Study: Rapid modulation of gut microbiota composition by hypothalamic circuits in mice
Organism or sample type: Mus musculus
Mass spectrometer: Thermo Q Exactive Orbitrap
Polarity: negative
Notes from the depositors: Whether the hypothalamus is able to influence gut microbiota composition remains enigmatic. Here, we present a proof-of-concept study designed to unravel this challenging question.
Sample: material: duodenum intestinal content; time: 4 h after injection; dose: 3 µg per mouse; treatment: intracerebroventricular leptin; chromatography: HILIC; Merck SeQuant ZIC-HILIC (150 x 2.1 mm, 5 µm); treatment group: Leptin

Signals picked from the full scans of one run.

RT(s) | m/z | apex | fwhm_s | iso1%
561 | 84.0097 | 7.5e4 | 68 | -
561 | 138.8613 | 6.5e4 | 67 | -
561 | 154.0158 | 6.0e4 | 58 | -
561 | 88.0045 | 5.6e4 | 33 | -
561 | 160.0626 | 4.2e4 | 23 | -
561 | 313.0976 | 4.2e4 | 29 | -
564 | 221.9033 | 5.1e5 | 49 | -
564 | 165.0349 | 4.7e5 | 10 | -
564 | 199.0384 | 4.1e5 | 16 | -
564 | 354.1618 | 4.0e5 | 13 | -
564 | 302.1721 | 3.4e5 | 23 | -
564 | 162.8343 | 2.9e5 | 26 | -
564 | 256.8219 | 2.7e5 | 23 | -
564 | 338.1490 | 2.7e5 | 33 | -
564 | 136.8644 | 2.6e5 | 80 | -
564 | 228.9992 | 2.2e5 | 42 | -
564 | 355.1988 | 1.5e5 | 23 | -
564 | 399.2251 | 7.4e4 | 39 | -
564 | 115.0414 | 6.6e4 | 131 | -
564 | 162.8956 | 5.3e4 | 39 | -
567 | 272.0620 | 3.7e5 | 16 | -
567 | 258.1092 | 3.5e5 | 16 | -
567 | 246.0468 | 3.3e5 | 29 | -
567 | 432.1922 | 3.1e5 | 10 | -
567 | 223.0861 | 2.6e5 | 23 | -
567 | 191.8559 | 2.1e5 | 16 | -
567 | 221.8429 | 1.7e5 | 39 | -
567 | 257.0698 | 1.6e5 | 13 | -
567 | 261.8130 | 1.4e5 | 32 | -
567 | 260.8159 | 1.1e5 | 16 | -
567 | 225.0832 | 8.6e4 | 13 | -
567 | 194.1042 | 8.3e4 | 77 | -
567 | 180.9006 | 7.5e4 | 32 | -
567 | 126.0209 | 6.1e4 | 32 | -
567 | 155.8754 | 5.0e4 | 16 | -
570 | 289.0693 | 7.1e5 | 13 | -
570 | 409.1860 | 5.9e5 | 13 | -
570 | 375.1708 | 4.4e5 | 13 | -
570 | 133.0101 | 3.9e5 | 13 | -
570 | 299.0985 | 3.4e5 | 13 | -
570 | 291.0666 | 2.4e5 | 13 | -
570 | 415.2200 | 2.2e5 | 26 | -
570 | 459.2459 | 2.1e5 | 36 | -
570 | 411.1828 | 2.0e5 | 13 | -
570 | 161.8768 | 1.2e5 | 16 | -
570 | 141.8692 | 7.8e4 | 29 | -
570 | 84.9912 | 5.6e4 | 77 | -
570 | 165.0316 | 3.9e4 | 29 | -
574 | 146.0835 | 3.6e5 | 13 | -
574 | 138.9719 | 2.4e5 | 32 | -
574 | 83.0256 | 2.4e5 | 64 | -
574 | 223.9005 | 2.0e5 | 58 | -
574 | 444.2463 | 1.8e5 | 19 | -
574 | 133.0242 | 9.6e4 | 19 | -
574 | 177.9140 | 9.3e4 | 59 | -
574 | 88.9886 | 9.1e4 | 99 | -
574 | 213.1252 | 6.1e4 | 36 | -
574 | 197.0230 | 5.4e4 | 26 | -
574 | 830.5932 | 5.0e4 | 26 | -
577 | 128.9343 | 7.9e5 | 77 | -
577 | 254.0154 | 7.1e5 | 29 | -
577 | 210.9322 | 6.4e5 | 13 | -
577 | 316.1516 | 5.8e5 | 13 | -
577 | 82.9546 | 4.8e5 | 49 | -
577 | 130.9586 | 4.7e5 | 32 | -
577 | 172.9589 | 4.1e5 | 13 | -
577 | 248.9220 | 3.1e5 | 26 | -
577 | 290.1179 | 2.7e5 | 16 | -
577 | 414.2358 | 2.7e5 | 13 | -
577 | 235.9539 | 2.4e5 | 19 | -
577 | 344.1831 | 2.0e5 | 16 | -
577 | 320.1286 | 1.9e5 | 19 | -
577 | 209.9348 | 1.8e5 | 16 | -
577 | 66.0098 | 1.7e5 | 96 | -
577 | 460.2217 | 1.5e5 | 19 | -
577 | 170.8719 | 1.2e5 | 19 | -
577 | 157.9773 | 1.1e5 | 16 | -
577 | 227.1041 | 1.1e5 | 10 | -
577 | 480.2229 | 9.7e4 | 16 | -
577 | 138.0209 | 9.4e4 | 45 | -
577 | 72.9932 | 8.2e4 | 80 | -
577 | 178.9783 | 7.7e4 | 42 | -
577 | 172.8688 | 7.7e4 | 23 | -
577 | 237.0255 | 5.5e4 | 23 | -
577 | 84.9437 | 5.1e4 | 57 | -
577 | 138.0321 | 5.1e4 | 32 | -
577 | 219.9636 | 3.8e4 | 19 | -
580 | 642.3481 | 4.3e5 | 16 | -
580 | 133.0197 | 3.8e5 | 67 | -
580 | 169.0517 | 2.3e5 | 68 | -
580 | 403.2203 | 2.0e5 | 10 | -
580 | 130.9313 | 1.3e5 | 83 | -
580 | 325.0416 | 8.3e4 | 54 | -
580 | 345.1420 | 7.1e4 | 13 | -
580 | 429.2352 | 5.9e4 | 13 | -
580 | 124.0164 | 5.9e4 | 61 | -
580 | 122.9769 | 5.4e4 | 80 | -
580 | 116.9085 | 4.8e4 | 57 | -
580 | 441.1941 | 4.6e4 | 45 | -
580 | 69.0095 | 3.9e4 | 19 | -
583 | 150.0242 | 4.5e5 | 13 | -
583 | 370.1214 | 3.6e5 | 19 | -
583 | 357.2147 | 3.4e5 | 13 | -
583 | 470.2618 | 3.3e5 | 13 | -
583 | 314.1720 | 2.7e5 | 13 | -
583 | 395.1705 | 2.0e5 | 19 | -
583 | 488.2725 | 2.0e5 | 19 | -
583 | 294.1231 | 1.8e5 | 13 | -
583 | 393.1914 | 1.1e5 | 13 | -
583 | 118.9054 | 9.8e4 | 39 | -
583 | 350.1490 | 9.4e4 | 23 | -
583 | 456.2461 | 8.7e4 | 13 | -
583 | 277.1193 | 7.9e4 | 32 | -
583 | 227.9372 | 6.6e4 | 74 | -
583 | 162.9836 | 6.3e4 | 48 | -
583 | 118.0061 | 5.5e4 | 106 | -
583 | 214.8805 | 4.8e4 | 26 | -
587 | 259.8160 | 6.9e5 | 19 | -
587 | 219.0814 | 6.8e5 | 19 | -
587 | 253.0961 | 3.8e5 | 16 | -
587 | 545.2930 | 2.6e5 | 16 | -
587 | 463.1868 | 2.6e5 | 13 | -
587 | 313.0535 | 2.4e5 | 19 | -
587 | 287.0805 | 2.2e5 | 16 | -
587 | 159.8797 | 1.6e5 | 13 | -
587 | 368.1598 | 1.3e5 | 10 | -
587 | 280.1148 | 1.3e5 | 19 | -
587 | 512.2689 | 1.0e5 | 32 | -
587 | 116.0084 | 9.2e4 | 77 | -
587 | 397.1677 | 7.0e4 | 23 | -
587 | 159.9730 | 6.2e4 | 29 | -
590 | 278.1145 | 7.0e5 | 10 | -
590 | 330.1672 | 5.3e5 | 29 | 15
590 | 585.2888 | 3.0e5 | 10 | -
590 | 341.1833 | 2.7e5 | 16 | -
590 | 292.1304 | 2.5e5 | 10 | -
590 | 445.2302 | 2.4e5 | 16 | -
590 | 387.1886 | 1.7e5 | 19 | -
590 | 80.9656 | 1.5e5 | 10 | -
590 | 304.1303 | 1.2e5 | 10 | -
590 | 326.1307 | 6.7e4 | 23 | -
590 | 63.9926 | 6.1e4 | 77 | -
590 | 161.0103 | 5.9e4 | 51 | -
590 | 460.2409 | 5.9e4 | 41 | -
590 | 309.0465 | 3.8e4 | 61 | -
593 | 111.0213 | 7.8e5 | 32 | -
593 | 143.0361 | 7.4e5 | 13 | -
593 | 113.0258 | 7.0e5 | 13 | -
593 | 101.0254 | 6.4e5 | 13 | -
593 | 131.0362 | 3.8e5 | 16 | -
593 | 149.0464 | 2.8e5 | 22 | -
593 | 324.1332 | 2.2e5 | 32 | -
593 | 397.1830 | 2.1e5 | 10 | -
593 | 84.9518 | 1.6e5 | 45 | -
593 | 453.2124 | 1.3e5 | 16 | -
593 | 279.0986 | 1.1e5 | 13 | -
593 | 159.0674 | 9.2e4 | 35 | -
593 | 502.2505 | 8.6e4 | 13 | -
593 | 206.0499 | 8.2e4 | 16 | -
593 | 174.0134 | 7.0e4 | 57 | -
593 | 85.0300 | 6.8e4 | 32 | -
593 | 121.0056 | 6.5e4 | 42 | -
593 | 132.9756 | 5.6e4 | 45 | -
593 | 133.0264 | 5.1e4 | 42 | -
593 | 68.9942 | 4.8e4 | 45 | -
593 | 450.2858 | 3.7e4 | 32 | -
596 | 417.2358 | 5.0e5 | 10 | -
596 | 401.2044 | 3.6e5 | 13 | -
596 | 332.1829 | 3.2e5 | 16 | -
596 | 248.0541 | 3.0e5 | 13 | -
596 | 329.1831 | 3.0e5 | 16 | -
596 | 359.1938 | 2.8e5 | 29 | -
596 | 412.2205 | 2.7e5 | 16 | -
596 | 394.1626 | 2.6e5 | 10 | -
596 | 328.1517 | 2.5e5 | 10 | -
596 | 145.0518 | 1.2e5 | 35 | -
596 | 391.1660 | 1.2e5 | 13 | -
596 | 229.0046 | 1.0e5 | 32 | -
596 | 342.1675 | 9.0e4 | 26 | -
596 | 238.0209 | 8.5e4 | 64 | -
596 | 163.0413 | 7.7e4 | 26 | -
596 | 98.9499 | 4.8e4 | 35 | -
599 | 386.2046 | 6.5e5 | 10 | -
599 | 302.0729 | 1.8e5 | 13 | -
599 | 365.1597 | 1.5e5 | 16 | -
599 | 430.2309 | 9.9e4 | 19 | -
599 | 302.1179 | 5.6e4 | 13 | -
603 | 163.0817 | 5.4e5 | 10 | -
603 | 179.0677 | 1.3e5 | 16 | -
603 | 146.9398 | 1.0e5 | 64 | -
603 | 229.0063 | 7.9e4 | 76 | -
603 | 182.9773 | 5.8e4 | 35 | -
603 | 189.9324 | 3.5e4 | 32 | -
606 | 259.1297 | 7.0e5 | 13 | 9
606 | 90.9806 | 3.0e5 | 13 | -
606 | 190.9294 | 2.9e5 | 64 | -
606 | 249.0913 | 2.7e5 | 13 | -
606 | 409.1863 | 2.6e5 | 19 | -
606 | 389.2043 | 2.3e5 | 16 | -
606 | 346.1623 | 2.0e5 | 16 | -
